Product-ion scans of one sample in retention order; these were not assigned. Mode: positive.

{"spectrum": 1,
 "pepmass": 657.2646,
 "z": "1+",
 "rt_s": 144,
 "data": [[311.1751, 19], [341.1861, 19], [402.3450, 6], [639.2527, 52], [657.2637, 100]]}

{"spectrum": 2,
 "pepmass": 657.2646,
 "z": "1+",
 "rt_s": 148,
 "data": [[54.9515, 4], [56.0260, 4], [96.0243, 5], [131.0483, 5], [174.9448, 5], [221.9575, 6], [311.1744, 25], [330.3867, 6], [341.1858, 21], [503.2448, 5], [639.2533, 41], [657.2634, 100]]}

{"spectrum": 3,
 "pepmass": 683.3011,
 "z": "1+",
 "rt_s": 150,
 "data": [[101.0808, 6], [106.1322, 6], [155.1961, 6], [186.1709, 6], [229.0712, 7], [337.2054, 7], [341.1852, 37], [503.2383, 13], [521.2463, 35], [558.9195, 7], [683.3005, 100]]}

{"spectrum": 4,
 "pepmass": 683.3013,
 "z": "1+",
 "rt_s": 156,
 "data": [[188.0711, 6], [205.0959, 4], [341.1855, 29], [493.6901, 3], [503.2372, 8], [521.1686, 4], [521.2484, 99], [683.3004, 100]]}

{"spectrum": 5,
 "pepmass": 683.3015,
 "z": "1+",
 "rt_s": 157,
 "data": [[147.8275, 5], [203.8786, 6], [341.1849, 23], [521.2487, 100], [683.2999, 99]]}

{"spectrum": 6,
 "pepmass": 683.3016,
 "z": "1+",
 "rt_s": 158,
 "data": [[70.0833, 4], [80.9512, 4], [84.9656, 5], [154.1062, 5], [275.1235, 5], [278.1888, 5], [295.0088, 5], [341.1851, 24], [404.8351, 5], [503.2352, 12], [521.2484, 61], [579.4755, 5], [683.3019, 100]]}

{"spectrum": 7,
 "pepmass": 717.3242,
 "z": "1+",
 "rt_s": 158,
 "data": [[60.9175, 4], [212.1518, 5], [245.0636, 6], [341.1855, 100], [428.2845, 5], [717.3232, 63]]}

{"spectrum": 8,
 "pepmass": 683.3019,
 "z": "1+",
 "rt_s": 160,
 "data": [[69.9524, 3], [188.0710, 11], [205.0964, 4], [341.1848, 17], [422.7550, 4], [425.3285, 3], [503.2397, 12], [521.2468, 27], [683.3011, 100]]}

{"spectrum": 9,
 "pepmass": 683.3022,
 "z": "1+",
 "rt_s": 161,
 "data": [[60.0908, 2], [63.0944, 3], [65.0568, 2], [188.0702, 7], [245.1712, 3], [260.1835, 3], [302.1466, 3], [341.1847, 18], [361.8136, 3], [503.2367, 11], [521.2476, 19], [683.3011, 100]]}

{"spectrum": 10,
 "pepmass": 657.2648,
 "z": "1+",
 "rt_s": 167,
 "data": [[50.9707, 5], [129.9791, 6], [311.1749, 42], [341.1850, 11], [428.3441, 7], [463.1421, 7], [536.6492, 6], [545.0554, 7], [639.2532, 38], [657.2644, 100]]}

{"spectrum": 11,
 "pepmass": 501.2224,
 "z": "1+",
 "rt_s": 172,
 "data": [[63.0645, 1], [92.8669, 2], [103.0072, 2], [180.0228, 2], [203.0118, 2], [258.8885, 2], [381.1806, 2], [398.1567, 3], [411.1897, 10], [441.2015, 18], [445.9790, 2], [493.0198, 2], [501.2222, 100]]}

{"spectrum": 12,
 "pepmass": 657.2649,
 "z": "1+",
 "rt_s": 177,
 "data": [[221.7662, 5], [311.1740, 24], [341.1872, 15], [473.5586, 6], [572.6070, 6], [639.2516, 35], [643.1736, 6], [657.2633, 100]]}

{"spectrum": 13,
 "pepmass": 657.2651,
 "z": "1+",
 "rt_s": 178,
 "data": [[61.9114, 4], [118.9580, 4], [208.9593, 5], [311.1737, 13], [340.0718, 5], [341.1865, 23], [494.0044, 5], [629.4580, 6], [639.2513, 29], [657.2652, 100]]}

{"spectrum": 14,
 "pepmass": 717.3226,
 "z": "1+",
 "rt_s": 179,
 "data": [[157.1842, 5], [165.0938, 5], [339.0570, 5], [341.1851, 99], [430.7079, 6], [492.3749, 5], [546.9380, 6], [576.3577, 6], [717.3226, 100]]}

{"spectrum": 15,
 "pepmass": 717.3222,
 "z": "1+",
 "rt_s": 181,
 "data": [[78.9172, 5], [110.9045, 4], [114.9433, 4], [341.1851, 35], [440.8520, 5], [503.2379, 6], [535.5272, 7], [587.4565, 5], [717.3218, 100]]}

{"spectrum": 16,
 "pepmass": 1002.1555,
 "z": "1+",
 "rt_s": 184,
 "data": [[152.0762, 2], [177.0492, 2], [180.8032, 3], [249.9566, 2], [275.9912, 4], [297.2986, 2], [325.9512, 4], [332.2006, 2], [343.9613, 7], [351.9868, 100], [369.9971, 73], [378.0233, 45], [745.6689, 5]]}

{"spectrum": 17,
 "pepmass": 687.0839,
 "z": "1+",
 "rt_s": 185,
 "data": [[62.0560, 3], [73.0553, 3], [220.0524, 3], [268.9731, 4], [270.0816, 4], [288.7291, 4], [292.9733, 4], [304.9744, 5], [311.1745, 10], [327.8669, 3], [341.1841, 8], [344.9666, 15], [351.9869, 6], [352.9942, 100], [362.9792, 4], [371.0049, 59], [379.0314, 10], [493.3276, 5], [531.3662, 4], [570.4160, 4], [570.5001, 5]]}

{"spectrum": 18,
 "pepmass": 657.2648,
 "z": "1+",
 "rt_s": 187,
 "data": [[179.1417, 5], [311.1740, 20], [341.1851, 25], [639.2540, 39], [657.2644, 100]]}

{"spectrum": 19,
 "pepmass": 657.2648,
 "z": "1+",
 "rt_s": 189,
 "data": [[76.0932, 3], [180.8394, 4], [282.0120, 4], [311.1738, 15], [341.1861, 20], [639.2512, 41], [657.2630, 100]]}

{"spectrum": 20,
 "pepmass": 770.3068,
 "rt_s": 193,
 "data": [[109.0649, 4], [137.0596, 2], [151.0748, 4], [179.0698, 37], [197.0803, 26], [215.0908, 100], [341.1223, 5], [359.1324, 6], [394.1690, 3]]}

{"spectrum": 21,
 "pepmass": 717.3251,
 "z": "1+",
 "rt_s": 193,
 "data": [[109.0641, 2], [177.0547, 3], [179.0699, 36], [197.0807, 12], [341.1216, 7], [341.1852, 100], [521.2444, 3], [717.3206, 67]]}

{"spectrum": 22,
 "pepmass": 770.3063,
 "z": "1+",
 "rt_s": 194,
 "data": [[109.0649, 4], [151.0754, 3], [179.0699, 43], [197.0804, 29], [215.0910, 100], [341.1224, 5], [359.1334, 5]]}

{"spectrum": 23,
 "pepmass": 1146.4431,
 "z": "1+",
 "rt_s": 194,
 "data": [[109.0650, 3], [151.0749, 3], [179.0699, 31], [197.0804, 22], [215.0909, 100], [341.1221, 7], [359.1322, 6], [377.1427, 3], [394.1694, 8]]}

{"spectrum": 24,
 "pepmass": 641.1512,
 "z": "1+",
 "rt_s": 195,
 "data": [[85.0287, 3], [137.0231, 55], [145.0495, 2], [163.0192, 11], [181.0300, 4], [299.0353, 19], [316.0497, 4], [317.0455, 100]]}

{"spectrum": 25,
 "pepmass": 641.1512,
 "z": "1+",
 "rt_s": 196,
 "data": [[85.0287, 2], [137.0231, 60], [163.0192, 14], [181.0302, 5], [299.0356, 20], [316.0494, 4], [317.0455, 100]]}

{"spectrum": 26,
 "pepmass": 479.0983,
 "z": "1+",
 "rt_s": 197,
 "data": [[85.0288, 6], [127.0387, 2], [137.0231, 100], [138.0262, 2], [163.0195, 22], [181.0301, 5], [299.0352, 19], [317.0443, 61]]}

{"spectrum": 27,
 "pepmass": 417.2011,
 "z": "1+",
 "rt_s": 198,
 "data": [[107.1222, 1], [110.0965, 12], [146.0611, 2], [160.0760, 4], [162.0549, 5], [163.0392, 2], [166.0858, 2], [204.0652, 30], [214.1431, 49], [226.1423, 4], [252.0499, 2], [263.1014, 2], [270.1341, 7], [272.1485, 6], [312.1609, 3], [312.7599, 2], [313.1537, 5], [371.1958, 6], [373.2150, 2], [399.1917, 3], [400.1715, 2], [417.2062, 100]]}

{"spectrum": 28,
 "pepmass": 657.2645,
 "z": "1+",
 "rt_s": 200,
 "data": [[137.0233, 3], [260.0395, 2], [310.1409, 3], [311.1755, 6], [341.1854, 25], [503.2369, 3], [639.2520, 39], [657.2634, 100]]}

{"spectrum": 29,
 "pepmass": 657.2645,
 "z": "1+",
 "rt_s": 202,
 "data": [[76.0297, 2], [170.1318, 2], [182.0375, 2], [310.1439, 5], [311.1736, 3], [341.1849, 22], [355.7347, 2], [378.2743, 3], [503.2375, 4], [608.2078, 3], [639.2531, 47], [657.2638, 100]]}

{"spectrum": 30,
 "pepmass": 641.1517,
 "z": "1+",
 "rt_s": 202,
 "data": [[85.0287, 5], [137.0231, 71], [163.0191, 16], [181.0306, 5], [299.0347, 21], [316.0488, 3], [317.0451, 100], [325.1565, 3], [341.2287, 2], [623.2184, 3]]}

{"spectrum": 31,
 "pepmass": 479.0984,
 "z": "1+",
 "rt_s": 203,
 "data": [[85.0289, 7], [137.0231, 100], [138.0262, 3], [145.0498, 3], [163.0194, 25], [181.0296, 9], [299.0353, 18], [317.0446, 64]]}

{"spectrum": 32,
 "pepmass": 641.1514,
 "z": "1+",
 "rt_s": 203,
 "data": [[85.0287, 3], [127.0383, 2], [137.0231, 62], [145.0493, 2], [155.0337, 2], [163.0193, 14], [181.0293, 5], [299.0352, 16], [316.0493, 3], [317.0454, 100]]}

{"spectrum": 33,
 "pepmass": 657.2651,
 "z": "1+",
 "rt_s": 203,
 "data": [[310.1448, 3], [341.1847, 23], [483.8738, 2], [596.0187, 2], [639.2524, 40], [657.2640, 100]]}

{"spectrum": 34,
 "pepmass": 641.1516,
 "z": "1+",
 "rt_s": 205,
 "data": [[85.0287, 3], [137.0231, 59], [163.0195, 12], [181.0302, 5], [299.0352, 17], [307.1408, 2], [316.0494, 4], [317.0454, 100]]}

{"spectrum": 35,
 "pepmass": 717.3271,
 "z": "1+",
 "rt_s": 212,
 "data": [[54.0719, 1], [75.9284, 1], [105.0051, 1], [138.0909, 3], [267.1505, 2], [310.1451, 2], [311.1749, 4], [323.1745, 2], [327.1696, 30], [329.1847, 2], [341.1854, 24], [387.4442, 1], [503.2404, 3], [521.2513, 2], [699.3100, 4], [717.3212, 100]]}

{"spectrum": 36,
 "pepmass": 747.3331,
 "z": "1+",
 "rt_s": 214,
 "data": [[119.9921, 4], [341.1856, 100], [711.3036, 5], [729.3196, 10], [745.5852, 7], [747.3325, 54]]}

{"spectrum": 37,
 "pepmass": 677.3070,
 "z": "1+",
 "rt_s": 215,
 "data": [[82.9014, 2], [129.8766, 1], [138.0804, 1], [160.1102, 1], [165.0541, 1], [189.0739, 1], [327.1719, 2], [333.1970, 2], [337.1901, 2], [353.1869, 2], [413.1841, 14], [414.1949, 1], [445.2112, 51], [446.2191, 3], [483.2271, 16], [497.2419, 4], [515.2529, 24], [544.2528, 1], [550.0789, 1], [651.2171, 1], [677.3037, 100]]}

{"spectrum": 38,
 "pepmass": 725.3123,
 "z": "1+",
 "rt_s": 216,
 "data": [[329.1844, 6], [341.1846, 3], [369.1419, 5], [383.1953, 33], [401.1672, 3], [545.2521, 3], [563.2589, 100], [573.1006, 2], [584.3498, 2], [667.5138, 2], [725.3083, 56]]}

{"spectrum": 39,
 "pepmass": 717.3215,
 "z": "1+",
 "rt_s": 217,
 "data": [[86.0224, 2], [116.0172, 2], [235.8064, 2], [311.1737, 12], [327.1671, 3], [329.1850, 6], [341.1858, 23], [343.2013, 7], [353.1851, 3], [367.6554, 2], [371.1959, 26], [450.9437, 2], [503.2406, 3], [681.3042, 4], [699.3147, 4], [717.3211, 100]]}

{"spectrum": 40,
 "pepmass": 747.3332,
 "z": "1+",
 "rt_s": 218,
 "data": [[188.9142, 4], [341.1857, 100], [341.8947, 4], [503.2429, 6], [649.7197, 4], [711.3065, 7], [729.3188, 21], [745.5853, 7], [745.7020, 5], [747.3328, 89]]}

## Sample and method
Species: Hedera canariensis
Instrument: Orbitrap Fusion
Material: stem
Setting: botanical garden, adult live plants
Title: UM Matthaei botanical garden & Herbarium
